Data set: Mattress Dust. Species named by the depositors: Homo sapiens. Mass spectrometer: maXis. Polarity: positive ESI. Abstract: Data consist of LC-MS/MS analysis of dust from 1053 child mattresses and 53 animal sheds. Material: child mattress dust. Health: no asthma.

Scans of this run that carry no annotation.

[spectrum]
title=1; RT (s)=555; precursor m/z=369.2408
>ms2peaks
145.016 ... 170
189.044 ... 203
227.103 ... 110
233.070 ... 262
251.079 ... 189
271.125 ... 108
277.096 ... 192
325.213 ... 110
347.227 ... 147
369.240 ... 999

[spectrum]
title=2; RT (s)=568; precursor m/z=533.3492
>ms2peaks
133.086 ... 32
144.076 ... 30
166.090 ... 41
177.115 ... 28
289.161 ... 25
333.191 ... 86
377.211 ... 36
530.335 ... 46
530.845 ... 85
533.348 ... 999

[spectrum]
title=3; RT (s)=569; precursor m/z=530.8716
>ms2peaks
133.088 ... 645
144.077 ... 906
166.089 ... 222
177.111 ... 999
333.187 ... 272
377.208 ... 346
529.339 ... 572

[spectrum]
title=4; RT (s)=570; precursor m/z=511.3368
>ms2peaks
144.077 ... 82
331.182 ... 41
333.185 ... 77
397.267 ... 40
481.269 ... 49
486.316 ... 38
508.327 ... 50
508.829 ... 84
509.329 ... 61
511.336 ... 999

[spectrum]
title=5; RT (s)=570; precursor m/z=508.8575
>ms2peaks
133.087 ... 544
144.076 ... 999
166.089 ... 876
177.110 ... 880
218.100 ... 838
240.113 ... 724
377.208 ... 554

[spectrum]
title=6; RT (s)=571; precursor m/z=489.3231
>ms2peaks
133.086 ... 36
144.076 ... 64
233.069 ... 49
375.200 ... 40
437.233 ... 37
481.267 ... 40
486.313 ... 65
486.814 ... 53
487.325 ... 33
489.322 ... 999

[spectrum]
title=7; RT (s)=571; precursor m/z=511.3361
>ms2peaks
144.073 ... 75
166.091 ... 43
333.191 ... 58
375.197 ... 43
508.331 ... 61
508.830 ... 56
509.326 ... 40
511.336 ... 999

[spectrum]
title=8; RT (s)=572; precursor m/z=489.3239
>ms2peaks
133.085 ... 55
144.075 ... 57
177.113 ... 25
233.068 ... 22
377.217 ... 23
482.263 ... 21
486.320 ... 68
486.811 ... 61
487.816 ... 20
489.322 ... 999

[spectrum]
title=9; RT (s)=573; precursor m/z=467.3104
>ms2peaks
144.078 ... 34
177.112 ... 71
189.045 ... 29
277.095 ... 28
464.303 ... 84
464.811 ... 44
465.302 ... 38
467.310 ... 999

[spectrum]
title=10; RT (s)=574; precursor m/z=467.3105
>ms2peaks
133.085 ... 40
233.070 ... 31
277.094 ... 23
321.125 ... 28
333.191 ... 41
442.794 ... 29
464.300 ... 79
464.801 ... 85
465.304 ... 28
467.308 ... 999

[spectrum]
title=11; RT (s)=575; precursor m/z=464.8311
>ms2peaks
133.087 ... 999
177.111 ... 523
233.067 ... 642
277.095 ... 498
359.183 ... 501
437.236 ... 498

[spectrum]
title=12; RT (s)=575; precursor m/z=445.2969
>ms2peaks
177.107 ... 107
207.053 ... 90
221.141 ... 79
442.286 ... 134
442.789 ... 129
443.292 ... 103
443.337 ... 106
445.295 ... 999

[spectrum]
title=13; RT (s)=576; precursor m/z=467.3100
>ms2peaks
166.088 ... 84
177.107 ... 107
464.301 ... 217
464.797 ... 139
465.300 ... 59
467.306 ... 999

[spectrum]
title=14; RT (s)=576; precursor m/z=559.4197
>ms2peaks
559.300 ... 10
559.419 ... 999

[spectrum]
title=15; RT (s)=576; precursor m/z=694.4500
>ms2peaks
133.087 ... 38
166.089 ... 62
177.110 ... 44
188.099 ... 25
221.136 ... 32
225.257 ... 33
683.376 ... 29
691.498 ... 131
692.499 ... 109
694.448 ... 999

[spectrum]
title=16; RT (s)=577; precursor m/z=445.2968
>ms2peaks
189.047 ... 135
233.065 ... 131
442.787 ... 235
443.282 ... 140
443.336 ... 165
445.295 ... 999

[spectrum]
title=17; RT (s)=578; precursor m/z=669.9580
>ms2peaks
133.085 ... 999
144.075 ... 828
146.091 ... 227
166.089 ... 701
177.111 ... 675
188.100 ... 382
210.116 ... 227
225.255 ... 310
333.185 ... 409
377.207 ... 277

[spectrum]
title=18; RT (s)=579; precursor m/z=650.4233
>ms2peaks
133.087 ... 23
144.075 ... 37
166.092 ... 35
177.111 ... 26
188.100 ... 23
375.201 ... 18
647.470 ... 146
647.914 ... 19
648.474 ... 107
650.421 ... 999

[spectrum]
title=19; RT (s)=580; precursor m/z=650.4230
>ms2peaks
133.085 ... 25
144.076 ... 26
166.091 ... 12
188.100 ... 11
647.471 ... 999
647.910 ... 12
648.473 ... 689
650.422 ... 354

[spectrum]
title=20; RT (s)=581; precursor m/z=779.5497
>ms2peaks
779.545 ... 999

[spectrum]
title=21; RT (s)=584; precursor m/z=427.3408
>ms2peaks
311.294 ... 18
339.327 ... 122
340.328 ... 22
427.340 ... 999

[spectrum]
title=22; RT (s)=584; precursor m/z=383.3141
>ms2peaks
139.035 ... 41
338.379 ... 189
350.378 ... 136
368.389 ... 503
383.313 ... 999

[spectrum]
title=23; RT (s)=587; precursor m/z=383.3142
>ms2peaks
338.379 ... 142
350.377 ... 148
368.387 ... 224
383.313 ... 999

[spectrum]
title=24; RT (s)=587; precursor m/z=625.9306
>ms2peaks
133.086 ... 725
144.075 ... 584
166.090 ... 401
177.113 ... 999
188.103 ... 290
283.176 ... 295
283.263 ... 752
284.267 ... 582
377.212 ... 380
559.414 ... 359

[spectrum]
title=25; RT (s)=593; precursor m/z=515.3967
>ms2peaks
515.396 ... 999

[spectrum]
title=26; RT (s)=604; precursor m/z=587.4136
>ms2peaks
585.403 ... 142
587.412 ... 999

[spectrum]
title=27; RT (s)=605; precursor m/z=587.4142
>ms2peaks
585.394 ... 44
587.413 ... 999

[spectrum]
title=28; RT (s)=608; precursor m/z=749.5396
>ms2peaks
749.537 ... 999

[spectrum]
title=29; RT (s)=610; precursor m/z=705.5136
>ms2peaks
705.512 ... 999

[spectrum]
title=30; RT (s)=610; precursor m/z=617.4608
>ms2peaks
615.422 ... 23
617.458 ... 999
